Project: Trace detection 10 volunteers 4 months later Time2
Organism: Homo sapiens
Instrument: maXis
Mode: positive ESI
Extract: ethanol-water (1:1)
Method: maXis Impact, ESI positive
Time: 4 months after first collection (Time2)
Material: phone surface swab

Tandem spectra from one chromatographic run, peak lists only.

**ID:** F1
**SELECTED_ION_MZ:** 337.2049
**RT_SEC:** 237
ProductMz  abundance
337.200  100
167.076  32
223.134  21
335.188  12
335.233  10
125.101  7
265.111  6
99.955  6
141.058  6
216.027  6
235.951  6
95.049  5
127.073  5
278.132  5

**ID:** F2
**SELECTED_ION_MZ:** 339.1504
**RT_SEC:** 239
ProductMz  abundance
167.072  100
337.198  80
339.148  55
175.070  20
223.138  18
238.972  18
139.115  15
165.081  15
217.158  14
239.123  14
273.080  14
147.078  14
243.121  14
297.111  14

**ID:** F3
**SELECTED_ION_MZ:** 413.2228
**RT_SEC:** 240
ProductMz  abundance
413.218  100
397.227  18
205.120  14
411.206  9
304.133  8
293.227  7
85.029  7
270.132  7
395.235  7
342.198  6
135.086  6
217.146  6
118.003  6
99.047  6

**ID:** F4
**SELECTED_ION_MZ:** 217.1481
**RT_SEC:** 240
ProductMz  abundance
217.146  100
153.126  62
135.121  50
199.136  45
185.087  28
184.057  26
173.064  25
184.095  24
174.997  23
187.096  23
113.093  22
174.113  21
107.082  20
141.091  19

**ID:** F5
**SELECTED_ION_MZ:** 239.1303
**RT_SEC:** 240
ProductMz  abundance
239.129  100
209.104  44
163.076  41
105.035  36
207.158  30
198.093  28
146.044  26
226.989  25
182.037  24
195.016  24
177.083  23
147.114  23
227.103  23
125.060  23

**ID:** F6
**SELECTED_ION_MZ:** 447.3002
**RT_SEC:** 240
ProductMz  abundance
445.261  100
245.136  89
89.065  69
431.229  63
173.114  48
349.169  47
207.067  45
175.076  45
427.253  44
235.157  43
319.148  41
351.150  40
157.083  40
249.111  39

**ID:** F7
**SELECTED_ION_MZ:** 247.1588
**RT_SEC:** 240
ProductMz  abundance
155.108  100
173.119  53
229.146  49
109.103  37
201.157  34
218.112  29
174.079  28
97.993  28
183.090  25
205.126  23
227.122  23
229.068  23
186.098  23
205.163  23

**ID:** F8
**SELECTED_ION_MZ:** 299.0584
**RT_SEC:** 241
ProductMz  abundance
297.055  100
109.076  86
160.975  84
158.978  82
275.252  66
243.140  56
129.071  53
111.077  49
269.138  49
297.108  49
178.040  48
199.070  47
279.172  47
257.010  46

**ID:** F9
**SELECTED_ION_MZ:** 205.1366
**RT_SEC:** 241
ProductMz  abundance
205.133  100
87.044  43
174.076  21
178.122  20
183.076  19
131.000  11
149.066  9
195.107  9
186.158  9
174.060  8
89.057  8
180.074  8
192.044  8
163.123  8

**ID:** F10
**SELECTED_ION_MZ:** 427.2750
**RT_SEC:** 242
ProductMz  abundance
425.225  100
425.258  74
425.242  43
333.157  36
183.064  36
117.091  35
125.094  35
407.195  30
222.120  28
393.224  28
285.122  25
424.290  25
85.063  24
196.092  24

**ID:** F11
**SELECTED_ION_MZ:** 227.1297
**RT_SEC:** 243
ProductMz  abundance
227.128  100
205.097  36
162.012  29
95.083  24
216.097  20
196.075  19
209.158  19
214.136  19
109.116  18
185.097  18
116.973  18
83.085  17
154.019  17
97.065  17

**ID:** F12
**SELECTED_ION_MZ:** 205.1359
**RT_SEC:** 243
ProductMz  abundance
205.135  100
176.074  16
183.079  15
174.076  15
165.076  13
194.071  12
180.053  11
194.099  11
161.058  10
184.100  10
164.051  9
178.118  9
187.038  9
149.010  8

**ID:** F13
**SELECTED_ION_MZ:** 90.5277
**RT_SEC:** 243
ProductMz  abundance
88.022  100
79.017  72

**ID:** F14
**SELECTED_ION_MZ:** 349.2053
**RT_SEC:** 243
ProductMz  abundance
349.203  100
251.134  14
180.069  12
155.103  12
209.113  9
152.062  9
176.090  9
179.121  9
245.142  9
204.109  8
153.067  8
153.099  8
181.125  8
99.080  8

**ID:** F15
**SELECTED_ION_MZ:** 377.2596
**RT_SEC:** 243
ProductMz  abundance
375.213  100
375.183  76
359.238  70
279.131  66
201.064  51
309.165  51
125.064  51
249.109  50
153.023  48
109.102  47
354.192  46
368.182  46
205.163  45
137.019  45

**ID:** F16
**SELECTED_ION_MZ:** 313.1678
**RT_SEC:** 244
ProductMz  abundance
313.164  100
295.196  17
212.204  16
281.091  15
311.187  15
272.090  13
277.188  13
282.095  12
93.072  12
301.093  12
110.976  11
256.064  11
193.096  11
228.054  11

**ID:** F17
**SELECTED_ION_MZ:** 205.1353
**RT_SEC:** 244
ProductMz  abundance
205.133  100
164.047  14
151.073  13
126.021  12
131.013  12
87.045  12
171.027  12
194.094  11
179.127  11
127.104  11
147.046  11
88.044  10
192.044  10
166.057  10

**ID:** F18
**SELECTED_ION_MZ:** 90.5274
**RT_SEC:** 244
ProductMz  abundance
88.022  100
79.019  77
88.527  52
90.528  49
81.521  37
84.038  36

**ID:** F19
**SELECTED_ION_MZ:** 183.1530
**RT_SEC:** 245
ProductMz  abundance
183.149  100
156.138  92
143.053  43
151.082  39
141.001  36
119.083  34
143.968  34
172.109  33
108.093  30
176.889  29
120.085  28
152.069  28
157.169  28
163.064  28

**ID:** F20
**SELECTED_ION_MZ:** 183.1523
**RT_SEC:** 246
ProductMz  abundance
156.139  100
168.058  28
155.048  27
105.032  25
125.988  25
128.051  25
172.081  24
157.097  24
173.061  22
143.963  21
151.045  19
99.076  18
157.135  18
165.091  18

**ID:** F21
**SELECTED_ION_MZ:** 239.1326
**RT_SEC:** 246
ProductMz  abundance
163.075  100
105.035  24
164.078  20
229.101  13
220.800  12
221.075  11
158.079  10
219.121  10
110.959  10
165.089  10
225.079  9
81.072  9
161.007  9
218.135  9

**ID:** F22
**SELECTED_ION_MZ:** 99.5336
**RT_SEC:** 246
ProductMz  abundance
79.016  100
88.005  95
88.022  91
97.993  83
87.005  34

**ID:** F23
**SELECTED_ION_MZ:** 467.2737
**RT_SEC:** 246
ProductMz  abundance
467.277  100
465.277  78
465.250  54
143.103  30
283.146  30
431.253  29
151.074  27
464.296  26
423.265  24
271.095  23
251.125  22
449.258  21
172.089  21
155.100  20

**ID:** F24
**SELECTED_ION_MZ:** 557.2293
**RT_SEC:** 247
ProductMz  abundance
557.222  100
385.148  12
341.117  10
411.159  10
133.088  8
367.134  7
555.265  5
412.178  5
279.098  4
555.304  4
331.126  4
199.102  4
177.107  4
488.479  4

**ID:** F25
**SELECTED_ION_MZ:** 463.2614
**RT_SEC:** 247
ProductMz  abundance
463.267  100
245.137  82
227.129  73
445.244  68
275.147  61
125.098  42
461.255  41
461.273  32
246.148  31
183.106  31
155.108  30
207.132  29
283.152  28
191.113  27

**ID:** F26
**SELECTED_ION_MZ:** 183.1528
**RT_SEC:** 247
ProductMz  abundance
156.137  100
183.150  46
159.067  31
156.071  26
166.031  24
97.065  22
98.068  22
144.000  22
151.067  22
137.099  21
165.134  21
84.946  20
143.961  20
170.934  19

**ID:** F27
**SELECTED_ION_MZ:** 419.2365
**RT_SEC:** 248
ProductMz  abundance
401.218  100
231.123  71
201.114  64
245.140  62
227.129  61
419.241  56
213.114  51
129.056  45
157.087  24
329.164  18
171.104  18
383.209  17
402.221  16
125.098  14

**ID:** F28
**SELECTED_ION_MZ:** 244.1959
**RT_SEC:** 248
ProductMz  abundance
226.181  100
227.183  30
208.169  17
163.148  12
180.174  11
198.184  11
181.159  10
244.193  9
123.082  6
205.133  6
138.126  6
95.085  6
227.158  5
124.110  5

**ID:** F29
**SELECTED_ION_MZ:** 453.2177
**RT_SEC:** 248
ProductMz  abundance
453.212  100
451.265  56
209.081  24
265.110  9
309.166  8
235.096  7
433.286  6
125.099  5
267.118  5
335.186  4
307.155  4
245.132  4
251.124  4
450.248  4

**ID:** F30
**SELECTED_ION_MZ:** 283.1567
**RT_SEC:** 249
ProductMz  abundance
283.154  100
249.156  27
267.205  21
178.133  19
256.131  19
176.077  18
191.100  18
185.133  17
239.122  17
271.176  16
138.055  16
223.063  16
265.152  16
263.164  16

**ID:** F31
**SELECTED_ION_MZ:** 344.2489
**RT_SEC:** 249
ProductMz  abundance
155.070  100
326.236  60
308.226  49
117.053  46
243.053  36
325.658  36
161.106  36
217.078  36
250.109  35
167.105  35
189.170  35
83.087  34
171.051  34
239.070  34

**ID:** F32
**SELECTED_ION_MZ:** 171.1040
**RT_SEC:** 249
ProductMz  abundance
171.102  100
107.086  14
99.045  11
111.045  10
93.070  9
101.022  8
125.098  8
153.091  7
135.077  6
115.040  5
85.068  4
113.059  3
143.102  3
81.071  2

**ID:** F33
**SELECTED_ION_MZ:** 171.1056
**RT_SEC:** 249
ProductMz  abundance
171.103  100
99.043  23
107.086  22
101.024  16
111.045  12
135.083  7
115.040  7
85.064  7
125.097  7
153.091  5
93.069  5
93.035  5
97.102  4
129.057  4

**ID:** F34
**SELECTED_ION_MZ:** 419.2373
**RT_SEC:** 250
ProductMz  abundance
401.218  100
419.238  92
213.113  81
201.112  58
227.128  56
245.142  44
231.123  44
402.220  36
383.201  35
329.160  32
125.093  27
157.087  25
147.066  24
417.221  17

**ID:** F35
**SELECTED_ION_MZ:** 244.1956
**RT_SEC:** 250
ProductMz  abundance
226.180  100
223.080  48
222.097  46
171.095  38
244.194  37
180.174  36
231.104  35
205.138  33
225.190  31
211.115  29
176.061  29
222.127  29
157.062  28
135.044  26

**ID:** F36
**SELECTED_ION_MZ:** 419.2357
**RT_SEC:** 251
ProductMz  abundance
401.219  100
227.129  44
245.140  38
213.114  33
231.125  24
402.225  18
383.206  16
157.086  12
171.102  11
125.097  9
139.077  7
111.080  7
403.220  7
228.133  6

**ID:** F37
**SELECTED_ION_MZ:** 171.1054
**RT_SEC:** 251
ProductMz  abundance
171.102  100
109.101  52
155.106  39
99.045  37
125.094  37
152.084  22
143.129  20
117.070  19
148.971  19
155.009  19
93.068  18
111.043  18
101.025  18
143.103  17

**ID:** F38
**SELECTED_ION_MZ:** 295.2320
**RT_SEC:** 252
ProductMz  abundance
277.215  100
151.111  33
107.086  30
278.223  27
93.068  27
259.206  25
139.112  23
179.145  23
279.193  23
276.200  21
165.124  20
105.069  18
155.103  18
96.052  17

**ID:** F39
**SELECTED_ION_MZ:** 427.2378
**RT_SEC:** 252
ProductMz  abundance
427.232  100
425.251  46
211.096  12
165.089  11
391.256  7
125.093  7
409.288  7
255.142  7
155.106  6
217.149  6
283.156  5
418.215  5
223.137  5
151.120  5

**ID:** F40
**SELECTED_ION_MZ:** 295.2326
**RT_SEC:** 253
ProductMz  abundance
277.216  100
151.114  30
171.103  28
278.222  26
97.101  24
163.112  24
250.134  24
150.095  23
111.084  22
135.115  21
259.206  19
152.112  17
225.163  17
107.085  17

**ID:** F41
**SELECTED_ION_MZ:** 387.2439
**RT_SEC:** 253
ProductMz  abundance
387.240  100
385.259  31
125.096  26
107.084  22
108.091  17
308.163  16
293.216  16
230.145  15
163.052  15
189.118  15
123.120  14
171.101  14
305.088  13
165.135  12

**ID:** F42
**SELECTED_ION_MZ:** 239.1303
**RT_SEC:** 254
ProductMz  abundance
208.089  100
220.085  95
223.134  92
199.091  90
229.050  88
206.107  86
211.100  86
89.061  85
164.080  82
236.103  82
189.096  78
199.068  78
190.096  77
221.167  77

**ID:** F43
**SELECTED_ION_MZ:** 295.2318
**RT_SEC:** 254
ProductMz  abundance
277.214  100
133.105  66
171.104  50
109.103  43
279.201  40
189.114  38
151.118  34
189.088  33
275.155  32
139.086  30
163.146  30
191.107  30
265.107  29
127.073  28

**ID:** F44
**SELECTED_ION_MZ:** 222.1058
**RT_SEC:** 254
ProductMz  abundance
180.071  100
199.063  91
217.079  88
176.077  86
190.074  85
155.066  84
151.049  82
173.069  82
199.189  78
205.131  78
152.047  76
213.036  76
137.064  74
181.090  74

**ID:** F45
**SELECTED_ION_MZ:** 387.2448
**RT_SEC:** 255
ProductMz  abundance
385.268  100
385.195  63
385.229  50
192.146  49
235.092  48
255.121  47
229.152  43
368.248  39
351.246  35
135.083  33
225.091  33
356.183  32
239.128  32
220.141  31

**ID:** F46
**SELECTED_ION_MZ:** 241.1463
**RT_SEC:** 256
ProductMz  abundance
142.161  100
156.076  58
239.113  56
231.100  53
227.082  52
115.042  50
197.116  48
183.094  47
97.064  46
99.048  46
111.077  44
131.005  44
172.073  44
186.221  44

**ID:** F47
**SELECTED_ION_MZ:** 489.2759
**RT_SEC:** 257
ProductMz  abundance
227.130  100
471.260  61
245.139  48
453.248  41
171.108  35
125.098  35
301.167  34
487.296  31
487.265  29
473.249  27
290.151  26
389.202  26
487.230  26
285.108  25

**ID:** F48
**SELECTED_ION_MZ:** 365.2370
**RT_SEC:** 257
ProductMz  abundance
167.071  100
363.177  83
166.136  33
219.128  33
258.120  32
345.197  32
149.098  31
347.246  31
357.244  31
363.136  30
333.161  30
346.696  30
303.194  30
133.104  29

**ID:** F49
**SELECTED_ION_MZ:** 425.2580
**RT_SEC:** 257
ProductMz  abundance
423.238  100
423.280  45
281.134  44
165.112  35
141.049  29
155.111  28
232.108  28
163.113  27
111.081  27
183.108  26
325.221  26
97.068  26
167.113  26
184.076  26

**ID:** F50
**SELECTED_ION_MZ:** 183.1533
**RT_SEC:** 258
ProductMz  abundance
156.140  100
183.152  68
99.967  33
148.079  32
137.094  26
97.971  25
140.045  23
162.090  23
157.142  22
165.091  22
163.968  22
82.031  20
167.108  20
117.977  19

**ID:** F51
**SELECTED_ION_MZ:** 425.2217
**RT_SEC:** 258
ProductMz  abundance
423.235  100
105.070  55
293.077  42
99.044  39
192.119  37
277.222  37
237.126  36
417.231  36
185.098  35
163.141  34
382.097  34
139.059  34
227.103  33
256.157  33

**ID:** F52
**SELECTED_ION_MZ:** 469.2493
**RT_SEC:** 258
ProductMz  abundance
467.297  100
467.262  73
451.250  22
466.760  20
167.113  19
113.063  17
466.275  17
448.741  15
186.131  15
261.115  15
367.206  14
211.129  14
291.111  14
311.165  14

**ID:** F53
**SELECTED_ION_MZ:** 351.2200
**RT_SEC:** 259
ProductMz  abundance
351.216  100
349.187  27
221.082  18
227.064  16
235.141  15
209.127  14
183.099  14
139.080  14
151.036  14
344.148  14
125.100  13
151.109  13
297.180  13
313.058  13

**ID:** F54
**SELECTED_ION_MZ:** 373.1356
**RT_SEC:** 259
ProductMz  abundance
343.082  100
315.086  64
355.211  54
344.084  48
327.050  44
357.092  42
217.153  41
371.206  37
371.241  35
353.226  34
357.194  34
230.136  33
358.132  32
358.101  32

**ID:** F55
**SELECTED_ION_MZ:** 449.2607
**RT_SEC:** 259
ProductMz  abundance
447.269  100
429.252  72
265.140  60
245.138  57
432.246  51
393.222  50
431.241  48
447.750  41
333.166  41
201.132  39
189.061  38
307.132  38
400.125  37
159.112  36

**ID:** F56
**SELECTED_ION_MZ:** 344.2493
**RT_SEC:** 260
ProductMz  abundance
95.084  100
326.235  68
159.117  56
121.099  54
308.227  53
234.190  48
329.195  46
325.244  44
165.102  42
113.098  40
328.101  38
344.247  38
93.037  36
93.069  36

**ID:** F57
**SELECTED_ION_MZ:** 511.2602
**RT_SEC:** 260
ProductMz  abundance
509.319  100
509.236  82
509.285  82
491.252  50
177.053  48
211.101  43
471.177  42
125.095  41
165.058  41
393.203  36
461.297  35
161.061  35
137.096  34
365.148  34

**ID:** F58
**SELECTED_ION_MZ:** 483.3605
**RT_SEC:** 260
ProductMz  abundance
481.271  100
175.136  79
117.092  48
123.042  37
99.044  31
251.127  30
177.123  25
319.187  24
143.110  23
231.178  21
331.669  21
279.158  21
416.260  20
433.741  20

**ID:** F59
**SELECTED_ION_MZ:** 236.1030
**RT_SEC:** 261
ProductMz  abundance
236.100  100
227.062  45
107.088  27
171.103  25
97.098  20
105.077  18
125.095  18
209.051  17
179.146  16
131.041  15
160.060  15
161.136  14
189.113  14
203.127  13

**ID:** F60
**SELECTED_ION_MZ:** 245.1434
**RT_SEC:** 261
ProductMz  abundance
245.140  100
189.112  18
227.058  17
242.141  17
203.098  15
215.101  15
236.102  14
189.083  14
194.116  14
232.788  13
234.985  13
148.091  12
213.074  12
107.088  12

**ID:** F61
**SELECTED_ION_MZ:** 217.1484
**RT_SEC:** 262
ProductMz  abundance
217.147  100
199.135  48
125.097  35
97.101  22
135.079  15
189.114  13
107.087  11
153.093  10
171.102  8
200.139  8
171.142  7
126.099  7
98.105  6
143.106  4

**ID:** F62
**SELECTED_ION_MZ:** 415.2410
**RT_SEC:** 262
ProductMz  abundance
227.128  100
125.097  99
397.225  96
97.102  84
171.103  67
123.078  45
228.128  43
395.293  38
413.204  37
413.258  32
108.089  28
179.106  27
345.219  27
121.099  27

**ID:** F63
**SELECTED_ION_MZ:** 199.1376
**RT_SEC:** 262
ProductMz  abundance
125.098  100
97.102  69
107.085  33
171.138  27
143.106  26
135.084  25
199.135  23
98.102  16
120.959  15
177.067  15
159.089  14
166.083  14
113.140  13
109.099  13

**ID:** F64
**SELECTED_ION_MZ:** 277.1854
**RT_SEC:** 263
ProductMz  abundance
213.163  100
121.105  81
231.175  76
233.074  69
109.067  67
211.196  62
147.114  59
247.134  58
256.096  48
161.104  47
167.105  47
218.133  46
171.119  45
140.116  45

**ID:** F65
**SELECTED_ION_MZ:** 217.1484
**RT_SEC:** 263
ProductMz  abundance
217.144  100
199.136  36
125.096  32
200.136  30
135.082  22
97.100  20
189.110  17
153.089  15
171.104  13
156.034  11
215.028  11
200.165  11
196.103  11
190.119  10

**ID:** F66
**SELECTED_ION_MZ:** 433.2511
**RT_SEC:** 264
ProductMz  abundance
415.235  100
227.130  84
245.139  61
397.222  33
171.102  31
433.250  18
416.238  17
125.098  16
97.101  12
228.132  12
398.227  11
189.113  10
246.143  10
172.105  6

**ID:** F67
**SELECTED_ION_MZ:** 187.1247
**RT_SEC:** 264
ProductMz  abundance
169.123  100
105.069  67
101.969  63
175.094  63
99.084  61
100.955  58
143.001  54
161.091  51
167.071  51
164.113  48
109.110  47
163.114  45
114.098  44
178.949  42

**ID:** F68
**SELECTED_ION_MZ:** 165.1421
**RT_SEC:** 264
ProductMz  abundance
138.127  100
165.142  85
111.117  68
82.067  21
84.961  21
96.082  20
141.072  18
81.066  16
111.140  15
105.034  14
97.085  14
98.084  14
121.103  14
112.126  13

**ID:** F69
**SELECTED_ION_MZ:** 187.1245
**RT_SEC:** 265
ProductMz  abundance
187.121  100
149.048  10
95.087  9
134.031  9
145.098  8
163.115  8
117.963  7
141.086  5
145.033  4
147.933  4
99.026  4
122.086  3
165.959  3
175.091  2

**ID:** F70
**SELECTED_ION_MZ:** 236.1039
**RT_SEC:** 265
ProductMz  abundance
236.101  100
227.061  29
209.046  22
97.102  11
219.139  9
222.068  8
125.096  8
215.097  8
109.064  8
189.132  8
192.094  7
137.054  7
99.044  7
195.104  6

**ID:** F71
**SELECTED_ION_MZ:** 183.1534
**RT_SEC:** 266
ProductMz  abundance
183.151  100
156.138  58
157.142  32
138.136  25
159.051  22
150.059  21
160.074  20
172.065  19
125.057  19
180.092  18
123.118  17
155.977  17
168.084  17
165.086  17

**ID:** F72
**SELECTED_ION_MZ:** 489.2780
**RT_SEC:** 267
ProductMz  abundance
227.126  100
471.261  87
453.251  83
489.274  82
171.103  64
245.142  53
335.185  53
209.120  50
301.164  47
143.105  40
129.057  39
283.155  38
191.106  30
111.043  29

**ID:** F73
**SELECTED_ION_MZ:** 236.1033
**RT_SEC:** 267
ProductMz  abundance
178.123  100
228.114  14
185.077  12
137.097  11
200.083  11
106.022  11
225.100  11
107.088  10
153.018  10
201.138  10
193.102  10
227.096  9
165.025  9
167.032  9

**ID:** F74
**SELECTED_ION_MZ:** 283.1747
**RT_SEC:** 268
ProductMz  abundance
107.050  100
283.174  60
189.130  46
133.067  24
108.054  22
95.087  16
147.083  13
238.144  13
264.127  11
199.080  10
241.186  10
265.161  10
177.167  10
233.122  10

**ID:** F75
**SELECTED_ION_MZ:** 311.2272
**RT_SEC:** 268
ProductMz  abundance
293.215  100
155.108  73
275.199  44
295.226  37
295.183  35
274.195  35
260.138  34
277.213  34
198.090  33
265.186  31
173.116  31
255.164  31
93.074  29
204.070  29

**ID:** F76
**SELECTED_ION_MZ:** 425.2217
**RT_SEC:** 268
ProductMz  abundance
425.217  100
423.240  37
423.201  37
232.124  26
275.137  19
380.243  19
353.193  19
153.093  18
423.275  16
217.082  15
143.106  15
283.066  14
253.048  14
167.111  14

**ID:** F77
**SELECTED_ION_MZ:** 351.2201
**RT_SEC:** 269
ProductMz  abundance
349.199  100
332.186  37
303.086  27
140.100  26
343.148  26
158.024  25
333.183  25
252.109  25
82.971  24
91.056  24
274.153  24
273.199  24
265.176  24
209.156  23

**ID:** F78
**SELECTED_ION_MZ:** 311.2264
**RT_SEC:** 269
ProductMz  abundance
311.224  100
293.210  73
161.094  45
149.139  41
213.147  36
289.154  35
161.135  31
232.115  31
133.063  31
206.972  31
256.071  31
263.219  30
111.080  30
110.106  29

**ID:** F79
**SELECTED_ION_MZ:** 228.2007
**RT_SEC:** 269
ProductMz  abundance
109.101  100
175.152  88
83.084  66
211.134  66
194.166  57
211.168  37
217.093  37
171.070  33
175.068  32
119.974  31
143.113  31
185.101  31
187.080  31
113.059  30

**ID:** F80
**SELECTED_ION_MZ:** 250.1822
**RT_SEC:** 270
ProductMz  abundance
148.103  100
219.177  92
165.071  88
228.103  88
143.070  76
234.154  73
221.117  70
229.105  69
198.090  67
230.073  67
232.145  67
205.194  65
173.132  58
235.007  58

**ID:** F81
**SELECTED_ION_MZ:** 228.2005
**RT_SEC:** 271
ProductMz  abundance
228.199  100
211.134  44
175.148  33
193.161  29
137.099  28
119.086  26
111.080  24
211.173  23
81.074  20
109.101  20
204.125  20
150.056  19
149.131  18
194.168  18

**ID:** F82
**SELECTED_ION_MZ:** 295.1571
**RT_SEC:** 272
ProductMz  abundance
295.154  100
107.050  79
173.135  18
133.068  14
277.221  12
292.100  10
279.165  9
275.106  9
162.065  8
97.036  8
119.084  8
182.075  8
263.196  8
222.080  8

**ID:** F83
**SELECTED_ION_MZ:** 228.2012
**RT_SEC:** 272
ProductMz  abundance
228.198  100
109.103  49
211.170  36
95.085  36
175.149  32
97.102  31
133.101  29
196.081  26
184.068  21
85.067  21
209.163  20
118.941  19
199.069  19
205.112  18

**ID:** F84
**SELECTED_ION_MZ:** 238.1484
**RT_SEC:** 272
ProductMz  abundance
178.124  100
238.146  99
178.151  16
133.063  15
193.121  15
236.119  15
145.105  14
189.102  14
159.097  13
201.166  13
115.962  13
179.131  13
119.084  12
216.086  12

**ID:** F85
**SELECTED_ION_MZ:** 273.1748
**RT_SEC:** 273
ProductMz  abundance
255.161  100
135.124  82
109.106  45
113.099  45
181.121  43
154.128  43
164.147  43
254.126  43
170.110  40
239.098  40
271.202  40
111.046  40
121.101  40
242.070  40

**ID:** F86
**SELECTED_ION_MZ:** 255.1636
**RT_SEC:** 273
ProductMz  abundance
195.134  100
237.211  67
221.085  64
247.131  46
137.099  45
197.021  45
141.018  44
190.998  44
227.127  44
95.055  41
170.061  40
143.086  39
181.053  39
157.102  38

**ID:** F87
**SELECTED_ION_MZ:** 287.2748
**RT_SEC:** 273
ProductMz  abundance
287.272  100
226.218  93
270.243  25
271.245  16
123.115  12
227.220  12
271.171  8
193.077  7
99.080  6
150.100  6
167.146  6
219.106  6
241.049  6
209.118  6

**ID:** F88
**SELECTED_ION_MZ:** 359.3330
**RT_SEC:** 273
ProductMz  abundance
240.233  100
241.239  15
113.061  13
183.183  13
298.241  12
339.228  11
226.217  11
227.216  11
206.090  10
185.081  10
280.225  10
357.191  10
181.125  9
255.097  9

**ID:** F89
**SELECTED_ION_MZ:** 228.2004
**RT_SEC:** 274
ProductMz  abundance
193.158  100
228.197  96
109.103  75
191.141  68
175.145  60
95.085  59
99.078  53
129.093  51
195.032  51
149.056  47
123.124  45
97.101  45
216.127  44
125.062  42

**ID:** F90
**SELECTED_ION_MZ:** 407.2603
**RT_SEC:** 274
ProductMz  abundance
405.230  100
139.051  69
366.107  61
405.262  51
265.137  33
121.037  29
365.103  27
141.091  26
327.237  26
259.172  26
361.208  26
264.117  25
405.049  25
227.060  24

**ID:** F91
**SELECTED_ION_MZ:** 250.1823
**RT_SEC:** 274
ProductMz  abundance
250.180  100
83.049  18
91.067  18
163.154  18
228.111  17
209.081  17
210.110  17
239.147  17
215.174  16
239.110  16
176.974  16
221.902  16
229.104  15
214.083  15
